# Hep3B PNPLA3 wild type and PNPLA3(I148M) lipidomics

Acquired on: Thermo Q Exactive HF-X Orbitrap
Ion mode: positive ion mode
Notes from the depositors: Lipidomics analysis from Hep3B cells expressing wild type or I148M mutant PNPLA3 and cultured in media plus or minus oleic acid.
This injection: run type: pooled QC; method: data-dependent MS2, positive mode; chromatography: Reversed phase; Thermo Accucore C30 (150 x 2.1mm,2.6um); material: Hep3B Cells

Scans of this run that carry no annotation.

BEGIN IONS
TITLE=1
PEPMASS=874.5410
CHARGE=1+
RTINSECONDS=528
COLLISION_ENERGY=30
703.0596 58
639.8235 46
565.0870 44
428.2650 45
302.7934 100
115.9138 48
69.9847 39
64.0607 39
END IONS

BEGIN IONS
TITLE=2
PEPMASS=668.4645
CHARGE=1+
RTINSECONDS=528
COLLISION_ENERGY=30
601.3441 38
545.1580 40
454.9174 38
302.8029 52
302.7824 100
134.0403 37
55.0405 30
END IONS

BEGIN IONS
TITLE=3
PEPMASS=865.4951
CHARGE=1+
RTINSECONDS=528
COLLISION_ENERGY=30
865.4891 100
784.1943 74
637.5604 55
527.2143 53
481.2281 65
463.2200 59
386.8530 54
348.3911 52
309.0468 47
231.1475 53
166.9659 51
107.8430 43
87.0446 47
83.9302 44
76.0046 46
66.9659 46
END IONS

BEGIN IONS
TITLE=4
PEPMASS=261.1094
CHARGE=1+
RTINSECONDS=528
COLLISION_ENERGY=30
261.1096 100
58.0693 33
53.0360 34
END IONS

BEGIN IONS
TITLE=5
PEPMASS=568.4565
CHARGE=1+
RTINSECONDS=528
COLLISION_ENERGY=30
472.6511 29
385.2334 25
302.7933 100
294.9058 30
280.7947 28
249.1853 61
245.8149 26
227.0587 30
62.0878 39
57.0707 35
END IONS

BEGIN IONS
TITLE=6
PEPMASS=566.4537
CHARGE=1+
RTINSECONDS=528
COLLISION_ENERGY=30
302.7935 32
250.8583 11
240.9213 9
212.9095 9
135.9603 9
124.9530 10
113.9517 9
111.9222 9
104.1072 100
76.0231 9
END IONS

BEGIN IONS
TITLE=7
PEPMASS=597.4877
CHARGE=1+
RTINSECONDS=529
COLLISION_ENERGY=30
555.2401 38
448.6958 29
423.9450 27
302.7858 100
160.0927 32
115.0910 34
114.9217 28
95.0858 38
85.1014 31
71.0863 39
68.0344 30
END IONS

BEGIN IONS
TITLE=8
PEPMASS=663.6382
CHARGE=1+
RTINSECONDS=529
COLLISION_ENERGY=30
640.1960 23
543.9628 22
381.3830 100
364.3572 32
302.7906 23
288.3397 26
253.0798 23
239.7790 22
184.0731 23
183.0097 23
176.1835 25
112.9837 19
100.1124 38
END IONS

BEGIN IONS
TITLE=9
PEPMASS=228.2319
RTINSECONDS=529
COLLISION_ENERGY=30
228.2319 100
205.0392 21
203.9971 12
149.0596 17
145.8954 10
84.9599 11
END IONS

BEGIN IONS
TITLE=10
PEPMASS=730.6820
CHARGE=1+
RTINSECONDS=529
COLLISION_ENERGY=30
703.6683 22
702.2853 27
608.4369 21
399.1883 20
384.3257 23
302.7971 92
262.8012 21
224.8240 23
219.9895 20
184.0733 45
145.1004 20
141.8273 20
74.0970 100
69.9754 19
51.0038 23
END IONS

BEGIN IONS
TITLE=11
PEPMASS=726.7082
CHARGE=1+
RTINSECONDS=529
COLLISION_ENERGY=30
715.7350 30
690.0699 32
463.5264 31
436.4522 31
388.1157 29
381.3819 51
308.1530 26
302.7911 100
257.1154 27
247.0364 24
220.2150 29
184.0727 63
75.9662 25
END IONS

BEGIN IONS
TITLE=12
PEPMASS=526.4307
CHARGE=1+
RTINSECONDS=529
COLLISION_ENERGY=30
412.8507 24
406.1385 27
340.3263 24
302.8070 37
302.7859 100
287.8152 24
257.9268 22
187.9400 27
133.0856 95
126.8576 25
101.9749 26
89.0600 95
END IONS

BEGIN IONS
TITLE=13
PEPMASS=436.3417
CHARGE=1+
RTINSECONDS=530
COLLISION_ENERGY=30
406.7765 34
302.7828 100
281.2787 29
139.0435 27
132.9063 30
121.9992 31
61.0568 28
61.0551 27
57.8921 27
END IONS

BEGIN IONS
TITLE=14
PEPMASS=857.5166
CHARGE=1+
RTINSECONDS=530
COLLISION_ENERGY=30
849.1705 39
719.2917 39
566.4091 38
510.6862 40
390.2710 37
387.6609 36
302.7981 100
302.7749 36
60.0628 31
END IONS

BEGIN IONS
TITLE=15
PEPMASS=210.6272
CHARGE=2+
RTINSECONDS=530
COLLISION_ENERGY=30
302.7869 34
278.4152 25
213.4998 25
212.7864 44
212.7741 95
190.9792 24
175.6478 25
175.1672 23
151.0749 23
149.0596 100
147.0501 26
128.6438 23
128.0193 30
126.9211 23
107.4397 24
91.8450 23
88.9036 23
87.1154 24
71.2391 26
69.5774 23
52.0854 24
50.5535 22
END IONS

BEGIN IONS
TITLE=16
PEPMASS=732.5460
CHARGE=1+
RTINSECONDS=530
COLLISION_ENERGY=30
647.4265 56
602.2954 57
519.7430 53
465.4160 52
384.3271 86
355.9823 69
344.7255 47
311.8680 54
302.7975 100
302.7685 66
230.1649 52
215.1513 58
197.1078 61
159.1034 49
151.1582 51
103.9514 43
89.0600 80
74.0797 41
69.9353 48
END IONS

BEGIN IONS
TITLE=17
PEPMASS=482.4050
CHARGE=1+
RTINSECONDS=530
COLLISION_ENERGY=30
302.7911 100
279.7124 28
254.9030 26
248.8766 28
248.8622 26
243.9841 24
168.1812 24
133.0857 49
89.0600 85
77.9378 22
END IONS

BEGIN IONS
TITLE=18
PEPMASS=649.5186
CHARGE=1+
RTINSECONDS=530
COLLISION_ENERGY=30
514.5656 39
439.5263 35
355.8644 36
229.2004 40
215.1563 100
61.9795 29
52.0356 29
51.0531 35
END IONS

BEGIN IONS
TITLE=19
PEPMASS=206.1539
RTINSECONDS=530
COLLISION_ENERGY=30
206.1535 100
188.1067 7
183.0375 8
182.2215 6
148.1483 6
102.1276 6
61.9875 7
END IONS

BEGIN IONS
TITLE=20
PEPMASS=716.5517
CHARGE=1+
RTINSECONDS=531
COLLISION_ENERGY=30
375.2272 19
369.2702 19
358.3104 25
355.7247 20
352.7521 18
302.8006 28
290.2440 18
202.2072 19
192.8901 21
184.0725 100
133.0857 28
121.9461 16
118.1311 22
89.0600 36
67.9672 21
60.0900 17
55.0095 20
END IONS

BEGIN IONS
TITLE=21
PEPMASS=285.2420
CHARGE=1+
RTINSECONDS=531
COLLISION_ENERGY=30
213.2143 44
213.2025 79
213.2005 100
208.1637 57
178.9801 41
172.2216 39
152.1720 49
53.9148 40
53.0769 45
END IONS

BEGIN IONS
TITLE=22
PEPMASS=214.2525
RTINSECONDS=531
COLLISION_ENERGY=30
214.2527 100
191.0238 100
106.1260 11
70.9068 10
END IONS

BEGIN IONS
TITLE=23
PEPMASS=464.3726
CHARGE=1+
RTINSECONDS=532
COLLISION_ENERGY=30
302.7963 100
302.7795 75
294.7762 48
194.0149 42
148.8597 46
61.0748 48
END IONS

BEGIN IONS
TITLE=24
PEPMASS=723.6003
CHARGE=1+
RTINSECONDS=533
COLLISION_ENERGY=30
723.6003 100
413.0157 7
302.8019 13
302.7825 15
246.1138 7
211.0076 67
210.9953 21
184.0730 18
178.8050 8
62.0673 11
61.8937 6
56.0816 6
END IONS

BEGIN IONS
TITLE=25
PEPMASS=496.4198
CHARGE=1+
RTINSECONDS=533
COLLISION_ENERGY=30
409.3735 24
398.0521 20
394.9907 21
308.1302 23
302.8062 24
302.7889 100
227.1346 21
224.2484 22
201.1925 20
184.1407 19
158.0688 23
133.0857 44
117.8362 20
90.1232 19
89.0601 45
83.9468 19
74.9244 24
68.9246 23
57.0243 17
56.8977 21
END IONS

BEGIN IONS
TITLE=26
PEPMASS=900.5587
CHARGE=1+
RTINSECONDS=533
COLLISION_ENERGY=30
701.5057 40
573.0068 29
441.2629 28
427.2731 30
349.2132 27
323.9866 29
302.7998 100
272.1315 26
217.2751 30
139.8795 28
79.0440 25
END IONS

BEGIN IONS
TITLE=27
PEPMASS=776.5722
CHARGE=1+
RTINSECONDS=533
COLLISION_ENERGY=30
509.4593 30
492.5697 34
405.3727 29
391.2203 31
302.8102 35
302.7868 100
242.8841 30
239.2899 30
221.2249 30
219.7950 37
184.0728 34
178.0960 29
126.0973 29
74.9143 27
END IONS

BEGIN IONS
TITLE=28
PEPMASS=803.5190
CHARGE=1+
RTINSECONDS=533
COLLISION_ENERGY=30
747.0668 34
579.4595 29
470.9747 26
450.4247 30
410.8389 28
357.8586 23
339.2892 52
334.1240 26
319.9752 28
313.3016 25
302.7861 100
221.8560 24
219.9077 27
198.7900 29
184.0730 30
155.9355 26
135.1165 25
126.0012 26
81.0700 27
END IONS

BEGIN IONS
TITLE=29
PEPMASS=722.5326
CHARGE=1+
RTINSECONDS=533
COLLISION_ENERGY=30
560.6201 15
473.5796 12
441.0477 13
439.8549 14
325.1241 12
302.7966 36
208.2306 11
184.0731 100
140.1392 11
131.9573 12
112.0664 12
88.0189 12
59.0734 11
53.9718 10
END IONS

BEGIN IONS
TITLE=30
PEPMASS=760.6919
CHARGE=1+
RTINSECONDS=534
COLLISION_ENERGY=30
728.3591 26
396.8515 29
385.2557 31
384.3250 76
302.7914 100
292.7566 26
267.9709 24
249.8324 24
222.1047 23
198.8764 24
173.1944 24
161.9642 23
141.1685 28
140.0905 22
139.1044 26
132.0591 24
104.0603 21
89.0600 27
53.9550 24
END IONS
